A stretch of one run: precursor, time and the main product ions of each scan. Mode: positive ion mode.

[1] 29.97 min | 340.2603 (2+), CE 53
453.355 <10> / 452.361 <29> / 343.307 <49> / 340.260 <88> / 331.756 <11> / 331.255 <24> / 326.281 <14> / 277.230 <33> / 276.728 <83> / 227.176 <36> / 213.179 <28> / 210.150 <61> / 209.165 <27> / 182.155 <34> / 163.644 <13> / 128.071 <10> / 111.044 <15> / 110.060 <10> / 100.112 <100> / 83.086 <21> / 82.065 <12> / 55.055 <15>

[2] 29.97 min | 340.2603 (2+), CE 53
453.357 <11> / 452.360 <24> / 344.310 <9> / 343.307 <49> / 340.260 <71> / 331.756 <11> / 331.255 <19> / 326.281 <9> / 277.230 <26> / 276.728 <70> / 227.176 <33> / 213.680 <10> / 213.178 <30> / 210.150 <57> / 209.165 <23> / 182.154 <34> / 163.644 <12> / 128.071 <12> / 111.044 <15> / 100.112 <100> / 83.086 <21> / 82.065 <11>

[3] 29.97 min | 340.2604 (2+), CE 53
453.352 <11> / 452.361 <28> / 344.310 <14> / 343.307 <48> / 340.260 <82> / 331.255 <18> / 326.280 <13> / 277.230 <40> / 276.728 <79> / 227.176 <46> / 213.179 <27> / 211.153 <11> / 210.150 <62> / 209.165 <25> / 182.154 <37> / 163.644 <11> / 128.071 <13> / 111.044 <14> / 100.112 <100> / 83.086 <23> / 82.065 <11> / 55.054 <11>

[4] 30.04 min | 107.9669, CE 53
81.070 <31> / 67.054 <44> / 65.039 <22> / 62.982 <100>

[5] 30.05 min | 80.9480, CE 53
80.948 <13> / 65.994 <94> / 65.001 <15> / 64.998 <8> / 63.998 <12> / 63.007 <30> / 62.049 <9> / 62.014 <10> / 54.034 <100> / 53.998 <10>

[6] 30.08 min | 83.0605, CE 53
83.061 <100> / 79.857 <5> / 72.104 <4> / 70.665 <4> / 56.050 <37>

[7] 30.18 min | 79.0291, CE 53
63.998 <100> / 62.990 <3> / 62.019 <7> / 61.011 <24> / 52.019 <6>

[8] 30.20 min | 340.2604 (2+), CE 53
453.358 <10> / 452.360 <25> / 344.310 <11> / 343.307 <49> / 340.260 <88> / 331.255 <18> / 326.281 <12> / 277.230 <29> / 276.728 <81> / 227.176 <35> / 213.179 <30> / 210.150 <59> / 209.166 <24> / 182.154 <36> / 163.644 <12> / 128.071 <15> / 111.044 <14> / 110.060 <10> / 100.112 <100> / 83.086 <20> / 82.065 <13> / 55.055 <12>

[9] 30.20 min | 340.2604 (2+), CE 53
453.354 <11> / 452.361 <28> / 344.311 <10> / 343.307 <48> / 340.260 <85> / 331.255 <19> / 326.280 <10> / 277.230 <33> / 276.728 <76> / 227.176 <39> / 213.179 <27> / 211.153 <8> / 210.150 <57> / 209.165 <24> / 182.155 <33> / 163.644 <12> / 128.071 <13> / 111.044 <15> / 110.060 <10> / 100.112 <100> / 83.086 <20> / 82.065 <11>

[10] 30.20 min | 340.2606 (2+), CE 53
453.357 <12> / 452.361 <24> / 344.309 <13> / 343.307 <45> / 340.260 <77> / 331.756 <11> / 331.255 <20> / 326.281 <11> / 277.230 <34> / 276.728 <78> / 227.176 <32> / 213.680 <9> / 213.178 <26> / 210.150 <56> / 209.166 <23> / 182.155 <34> / 163.644 <13> / 128.071 <13> / 111.044 <16> / 100.112 <100> / 83.086 <19> / 82.065 <14>

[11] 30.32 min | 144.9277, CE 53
144.927 <5> / 128.071 <4> / 122.970 <2> / 121.966 <100> / 103.956 <8> / 100.076 <3> / 81.034 <2> / 62.929 <68>

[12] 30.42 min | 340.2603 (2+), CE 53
453.355 <11> / 452.360 <25> / 344.310 <11> / 343.307 <50> / 340.260 <83> / 331.254 <20> / 326.280 <14> / 277.230 <27> / 276.728 <77> / 227.176 <37> / 213.179 <31> / 210.149 <53> / 209.165 <22> / 182.155 <34> / 163.644 <14> / 128.071 <11> / 111.044 <16> / 110.060 <9> / 100.112 <100> / 83.086 <20> / 82.065 <13> / 55.055 <11>

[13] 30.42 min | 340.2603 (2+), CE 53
453.357 <11> / 452.360 <24> / 344.310 <10> / 343.307 <46> / 340.260 <77> / 331.757 <10> / 331.255 <19> / 326.280 <13> / 277.230 <31> / 276.728 <76> / 227.176 <37> / 213.179 <26> / 210.150 <59> / 209.165 <23> / 182.155 <33> / 163.644 <11> / 128.071 <12> / 111.044 <13> / 110.060 <10> / 100.112 <100> / 83.086 <22> / 82.065 <13>

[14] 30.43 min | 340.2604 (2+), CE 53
453.357 <8> / 452.360 <23> / 344.311 <9> / 343.307 <45> / 340.260 <70> / 331.255 <19> / 326.280 <11> / 277.230 <24> / 276.728 <65> / 227.176 <31> / 213.179 <25> / 210.149 <47> / 209.165 <20> / 182.154 <33> / 163.644 <11> / 128.071 <11> / 111.044 <12> / 110.060 <9> / 100.112 <100> / 83.086 <21> / 82.065 <10> / 55.055 <10>

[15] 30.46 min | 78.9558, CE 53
63.998 <100> / 62.990 <4> / 62.019 <8> / 61.011 <26> / 52.019 <5>

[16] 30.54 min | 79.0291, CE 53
63.998 <100> / 62.990 <3> / 62.019 <7> / 61.011 <26> / 52.019 <6>

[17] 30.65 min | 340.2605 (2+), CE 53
453.356 <11> / 452.360 <26> / 344.310 <10> / 343.307 <47> / 340.260 <88> / 331.255 <28> / 326.280 <11> / 277.230 <32> / 276.728 <79> / 227.176 <37> / 213.178 <26> / 210.150 <53> / 209.165 <21> / 182.154 <32> / 163.644 <14> / 128.071 <13> / 111.044 <13> / 110.060 <9> / 100.112 <100> / 83.086 <20> / 82.065 <11> / 55.055 <12>

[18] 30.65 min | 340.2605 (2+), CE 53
453.355 <10> / 452.360 <25> / 344.310 <10> / 343.307 <41> / 340.260 <72> / 331.255 <17> / 326.280 <11> / 277.230 <31> / 276.728 <82> / 227.176 <34> / 213.680 <9> / 213.179 <26> / 210.149 <51> / 209.165 <23> / 182.154 <28> / 163.644 <12> / 128.071 <11> / 111.044 <12> / 110.060 <10> / 100.112 <100> / 83.086 <20> / 82.065 <11>

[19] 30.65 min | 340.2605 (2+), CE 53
453.358 <12> / 452.360 <24> / 344.310 <11> / 343.307 <51> / 340.260 <74> / 331.756 <10> / 331.254 <19> / 326.280 <13> / 277.230 <32> / 276.728 <78> / 227.176 <42> / 213.178 <31> / 210.150 <57> / 209.165 <24> / 182.154 <34> / 163.644 <13> / 128.071 <15> / 111.044 <14> / 100.112 <100> / 83.086 <23> / 82.065 <10> / 55.055 <10>

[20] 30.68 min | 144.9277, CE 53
144.928 <6> / 128.071 <4> / 122.970 <3> / 121.966 <100> / 111.044 <2> / 103.956 <7> / 100.076 <4> / 62.929 <66>

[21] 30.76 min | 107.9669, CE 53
92.043 <39> / 91.055 <26> / 80.049 <26> / 79.054 <27> / 67.054 <52> / 62.982 <100>

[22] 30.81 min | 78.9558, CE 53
63.998 <100> / 62.990 <4> / 62.019 <7> / 61.011 <24> / 52.019 <6>

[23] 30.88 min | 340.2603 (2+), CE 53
453.353 <8> / 452.360 <24> / 344.310 <10> / 343.307 <44> / 340.260 <79> / 331.255 <19> / 326.280 <11> / 277.230 <26> / 276.728 <69> / 227.176 <31> / 213.178 <27> / 210.149 <54> / 209.165 <25> / 182.154 <31> / 163.644 <13> / 128.071 <12> / 111.044 <12> / 110.060 <9> / 100.112 <100> / 83.086 <19> / 82.065 <9> / 55.054 <16>

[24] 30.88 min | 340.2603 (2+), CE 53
453.356 <10> / 452.360 <22> / 344.310 <11> / 343.307 <44> / 340.260 <72> / 331.756 <9> / 331.255 <18> / 326.281 <12> / 277.230 <33> / 276.728 <70> / 227.176 <35> / 213.179 <26> / 210.150 <56> / 209.165 <21> / 182.154 <31> / 163.644 <10> / 128.071 <12> / 111.044 <15> / 110.060 <9> / 100.112 <100> / 83.086 <18> / 82.065 <12>

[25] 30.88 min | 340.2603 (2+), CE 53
453.356 <12> / 452.360 <23> / 344.311 <13> / 343.307 <46> / 340.260 <76> / 331.755 <12> / 331.255 <16> / 326.280 <13> / 277.230 <32> / 276.728 <76> / 227.176 <38> / 213.680 <11> / 213.178 <29> / 210.150 <57> / 209.165 <27> / 182.155 <36> / 163.644 <14> / 128.071 <12> / 111.044 <13> / 100.112 <100> / 83.086 <21> / 82.065 <11>

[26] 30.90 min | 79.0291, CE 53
63.998 <100> / 62.990 <4> / 62.019 <8> / 61.011 <24> / 52.019 <6>

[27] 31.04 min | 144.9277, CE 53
144.928 <7> / 128.071 <5> / 126.055 <2> / 122.970 <2> / 121.966 <100> / 111.044 <2> / 103.956 <7> / 100.076 <4> / 70.065 <2> / 62.929 <66>

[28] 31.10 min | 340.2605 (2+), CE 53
453.352 <11> / 452.360 <24> / 344.311 <11> / 343.307 <47> / 340.260 <90> / 331.255 <22> / 326.282 <11> / 277.230 <30> / 276.728 <75> / 227.176 <34> / 213.179 <25> / 210.149 <53> / 209.165 <23> / 182.154 <35> / 163.644 <15> / 128.071 <10> / 111.044 <12> / 110.060 <10> / 100.112 <100> / 83.086 <20> / 82.065 <11> / 55.055 <17>

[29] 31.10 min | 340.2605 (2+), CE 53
453.355 <10> / 452.360 <27> / 344.311 <12> / 343.307 <48> / 340.260 <82> / 331.756 <10> / 331.254 <20> / 326.282 <12> / 277.230 <33> / 276.728 <82> / 227.176 <33> / 213.179 <30> / 210.149 <58> / 209.165 <25> / 182.154 <31> / 163.644 <14> / 128.071 <12> / 111.044 <14> / 110.060 <9> / 100.112 <100> / 83.086 <20> / 82.065 <12>

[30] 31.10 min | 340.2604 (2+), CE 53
453.356 <10> / 452.360 <22> / 344.310 <12> / 343.307 <47> / 340.260 <69> / 331.756 <9> / 331.254 <16> / 326.281 <10> / 277.731 <9> / 277.230 <27> / 276.728 <72> / 227.176 <36> / 213.179 <24> / 210.149 <52> / 209.165 <23> / 182.155 <33> / 163.644 <12> / 128.071 <12> / 111.044 <16> / 100.112 <100> / 83.086 <19> / 82.065 <11>

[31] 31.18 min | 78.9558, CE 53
63.998 <100> / 62.990 <4> / 62.019 <7> / 61.011 <25> / 52.018 <7>

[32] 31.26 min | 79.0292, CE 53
63.998 <100> / 62.990 <4> / 62.019 <7> / 61.011 <25> / 52.019 <5>

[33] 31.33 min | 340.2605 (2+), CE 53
453.355 <9> / 452.360 <26> / 344.310 <11> / 343.307 <41> / 340.260 <78> / 331.255 <18> / 326.281 <10> / 277.230 <31> / 276.728 <74> / 227.176 <36> / 213.179 <28> / 210.149 <53> / 209.165 <23> / 182.154 <30> / 163.644 <13> / 128.071 <11> / 111.044 <13> / 110.060 <9> / 100.112 <100> / 83.086 <20> / 82.065 <9> / 55.055 <13>

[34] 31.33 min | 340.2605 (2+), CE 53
453.356 <12> / 452.360 <27> / 344.310 <9> / 343.307 <45> / 340.260 <77> / 331.255 <20> / 326.281 <12> / 277.230 <30> / 276.728 <82> / 227.176 <36> / 213.178 <27> / 210.149 <54> / 209.165 <26> / 182.154 <31> / 163.644 <12> / 128.071 <14> / 111.044 <15> / 110.060 <10> / 100.112 <100> / 83.086 <23> / 82.065 <13> / 55.055 <9>

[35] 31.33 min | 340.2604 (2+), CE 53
453.359 <11> / 452.361 <25> / 344.310 <10> / 343.307 <45> / 340.260 <76> / 331.255 <16> / 326.280 <11> / 277.230 <34> / 276.728 <77> / 227.176 <37> / 213.680 <9> / 213.178 <23> / 210.149 <54> / 209.165 <24> / 182.154 <33> / 163.644 <10> / 128.071 <12> / 111.044 <15> / 101.116 <10> / 100.112 <100> / 83.086 <20> / 82.065 <13>

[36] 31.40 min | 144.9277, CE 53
144.928 <6> / 128.071 <5> / 126.055 <3> / 122.970 <2> / 121.966 <100> / 103.956 <7> / 100.076 <4> / 62.929 <74>

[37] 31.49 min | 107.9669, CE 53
79.055 <17> / 75.095 <22> / 67.054 <52> / 62.982 <100>

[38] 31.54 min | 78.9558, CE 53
63.998 <100> / 62.990 <4> / 62.019 <8> / 61.011 <27> / 52.018 <6>

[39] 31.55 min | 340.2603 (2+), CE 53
453.356 <11> / 452.360 <25> / 344.310 <10> / 343.307 <51> / 340.260 <78> / 331.255 <21> / 326.281 <12> / 277.230 <30> / 276.728 <76> / 227.176 <36> / 213.680 <10> / 213.179 <29> / 210.149 <57> / 209.165 <26> / 182.154 <32> / 163.644 <15> / 128.071 <11> / 111.044 <15> / 100.112 <100> / 83.086 <22> / 82.065 <11> / 55.055 <12>

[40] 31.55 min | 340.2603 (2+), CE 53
453.356 <10> / 452.360 <24> / 344.310 <11> / 343.307 <45> / 340.260 <81> / 331.254 <15> / 326.281 <11> / 277.230 <30> / 276.728 <74> / 227.176 <37> / 213.179 <29> / 210.150 <51> / 209.165 <23> / 182.154 <32> / 163.644 <13> / 128.071 <12> / 111.044 <13> / 110.060 <10> / 100.112 <100> / 83.086 <23> / 83.049 <8> / 82.065 <11>

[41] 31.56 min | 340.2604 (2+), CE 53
453.354 <11> / 452.360 <23> / 344.310 <12> / 343.307 <43> / 340.260 <74> / 331.756 <10> / 331.254 <18> / 326.281 <10> / 277.230 <34> / 276.728 <75> / 227.176 <35> / 213.680 <10> / 213.178 <25> / 210.149 <52> / 209.165 <22> / 182.154 <33> / 163.644 <10> / 128.071 <13> / 111.044 <13> / 100.112 <100> / 83.086 <22> / 82.065 <11>

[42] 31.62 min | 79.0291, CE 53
63.998 <100> / 62.990 <4> / 62.019 <8> / 61.011 <24> / 52.018 <6>

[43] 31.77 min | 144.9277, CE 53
144.928 <6> / 128.071 <4> / 126.055 <2> / 122.970 <3> / 121.966 <100> / 103.956 <6> / 100.076 <4> / 70.065 <2> / 62.929 <62>

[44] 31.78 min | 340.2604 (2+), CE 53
453.357 <10> / 452.361 <25> / 343.307 <43> / 340.260 <82> / 331.756 <9> / 331.255 <21> / 326.282 <10> / 277.230 <25> / 276.728 <73> / 227.176 <31> / 213.178 <26> / 210.150 <51> / 209.165 <21> / 182.155 <35> / 163.644 <11> / 128.071 <10> / 111.044 <15> / 110.060 <9> / 100.112 <100> / 83.086 <19> / 82.065 <13> / 55.055 <15>

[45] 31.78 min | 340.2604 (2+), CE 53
453.356 <10> / 452.360 <25> / 344.310 <11> / 343.307 <43> / 340.260 <70> / 331.255 <19> / 326.281 <10> / 277.230 <27> / 276.728 <73> / 227.176 <32> / 213.178 <26> / 210.150 <51> / 209.165 <22> / 182.154 <31> / 163.644 <12> / 128.071 <11> / 111.044 <14> / 110.060 <8> / 100.112 <100> / 100.076 <8> / 83.086 <17> / 82.065 <12>

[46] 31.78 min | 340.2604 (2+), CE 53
453.355 <10> / 452.361 <26> / 344.310 <12> / 343.307 <44> / 340.260 <72> / 331.255 <18> / 326.280 <11> / 277.230 <31> / 276.728 <76> / 227.176 <35> / 213.680 <8> / 213.178 <27> / 211.153 <11> / 210.149 <56> / 209.165 <25> / 182.154 <32> / 163.644 <11> / 128.071 <11> / 111.044 <13> / 100.112 <100> / 83.086 <20> / 82.065 <12>

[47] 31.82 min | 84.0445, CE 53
84.045 <100> / 68.025 <65> / 56.050 <17>

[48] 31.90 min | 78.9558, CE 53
63.998 <100> / 62.990 <3> / 62.019 <7> / 61.011 <26> / 52.018 <6>

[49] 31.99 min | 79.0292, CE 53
63.998 <100> / 62.990 <4> / 62.019 <7> / 61.011 <27> / 52.019 <7>

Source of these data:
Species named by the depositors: Mus musculus
Acquired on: Thermo Q Exactive Orbitrap
Run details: material: Feces; chromatography: HILIC; Merck SeQuant ZIC-pHILIC (150 x 2.1mm,5um)
Dataset: Human to mouse microbiota transfer model demonstrates disease-modifying effects of the short-chain fatty acid biotherapy modified microbiota
